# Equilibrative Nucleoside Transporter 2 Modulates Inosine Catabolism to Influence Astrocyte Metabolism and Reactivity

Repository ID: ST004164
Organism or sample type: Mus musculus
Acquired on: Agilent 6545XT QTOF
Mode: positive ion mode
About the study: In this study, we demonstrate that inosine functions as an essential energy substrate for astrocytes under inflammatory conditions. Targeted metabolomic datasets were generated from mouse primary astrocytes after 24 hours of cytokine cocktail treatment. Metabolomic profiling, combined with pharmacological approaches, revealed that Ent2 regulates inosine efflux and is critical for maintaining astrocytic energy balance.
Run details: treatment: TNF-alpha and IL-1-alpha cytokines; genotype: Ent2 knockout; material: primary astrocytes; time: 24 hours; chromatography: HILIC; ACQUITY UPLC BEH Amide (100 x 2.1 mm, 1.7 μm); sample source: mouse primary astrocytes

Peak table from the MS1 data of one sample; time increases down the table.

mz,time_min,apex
953.079,8.08,5.5e2
132.076,8.08,3.3e2
779.976,8.09,1.0e3
954.964,8.09,7.3e2
781.425,8.09,4.4e2
115.076,8.09,3.7e2
195.138,8.09,2.8e2
781.700,8.10,6.8e2
952.188,8.10,5.4e2
714.728,8.11,1.4e3
714.811,8.11,1.2e3
857.672,8.12,8.1e2
780.067,8.12,5.2e2
659.672,8.12,4.0e2
779.884,8.13,9.9e2
952.967,8.13,9.5e2
1071.335,8.13,5.8e2
1071.962,8.13,4.3e2
137.097,8.13,4.2e2
1074.334,8.13,3.1e2
952.299,8.14,1.1e3
714.977,8.14,8.1e2
781.609,8.14,7.6e2
857.873,8.14,3.0e2
111.044,8.14,2.6e2
952.857,8.14,1.4e3
955.187,8.14,7.1e2
1071.461,8.14,7.0e2
859.670,8.14,5.0e2
857.371,8.15,1.0e3
955.075,8.15,7.3e2
781.518,8.15,6.1e2
79.054,8.15,4.1e2
857.572,8.16,9.9e2
857.171,8.16,7.4e2
113.060,8.16,4.2e2
716.727,8.16,3.4e2
714.392,8.16,3.3e2
857.471,8.17,1.2e3
1071.586,8.17,8.1e2
1071.836,8.17,5.4e2
819.247,8.17,4.5e2
909.720,8.17,4.1e2
1071.711,8.18,7.3e2
859.770,8.18,5.2e2
909.829,8.19,6.3e2
910.164,8.19,5.1e2
143.154,8.19,2.9e2
909.941,8.19,6.1e2
955.297,8.19,4.6e2
819.148,8.19,4.4e2
156.961,8.19,2.8e2
779.338,8.20,1.0e3
910.053,8.20,7.6e2
819.048,8.20,4.9e2
910.276,8.20,3.8e2
130.142,8.20,3.6e2
101.060,8.21,5.0e2
124.076,8.21,4.5e2
818.948,8.21,4.0e2
744.681,8.22,4.0e2
427.377,8.22,3.0e2
781.792,8.23,3.9e2
413.265,8.23,3.0e2
714.561,8.24,1.1e3
425.362,8.24,3.4e2
129.101,8.26,4.1e2
195.122,8.26,3.2e2
195.138,8.26,3.1e2
95.060,8.28,2.8e2
202.105,8.29,3.4e2
182.081,8.29,2.7e2
183.102,8.30,2.8e2
98.975,8.31,4.1e2
121.040,8.31,2.6e2
123.055,8.32,2.7e2
827.019,8.33,6.6e2
99.099,8.34,3.2e2
108.044,8.34,3.0e2
137.097,8.34,3.9e2
991.721,8.34,3.5e2
661.682,8.34,3.5e2
147.169,8.34,3.4e2
152.070,8.35,3.1e2
902.020,8.36,1.2e3
827.103,8.36,5.6e2
901.656,8.36,5.3e2
992.021,8.37,9.1e2
991.818,8.37,6.1e2
826.601,8.37,5.1e2
763.248,8.37,4.1e2
170.118,8.37,2.5e2
901.837,8.38,9.9e2
991.920,8.38,7.8e2
763.481,8.38,5.3e2
1102.242,8.38,3.6e2
992.524,8.38,3.4e2
901.929,8.39,1.1e3
992.121,8.39,9.6e2
763.555,8.39,3.6e2
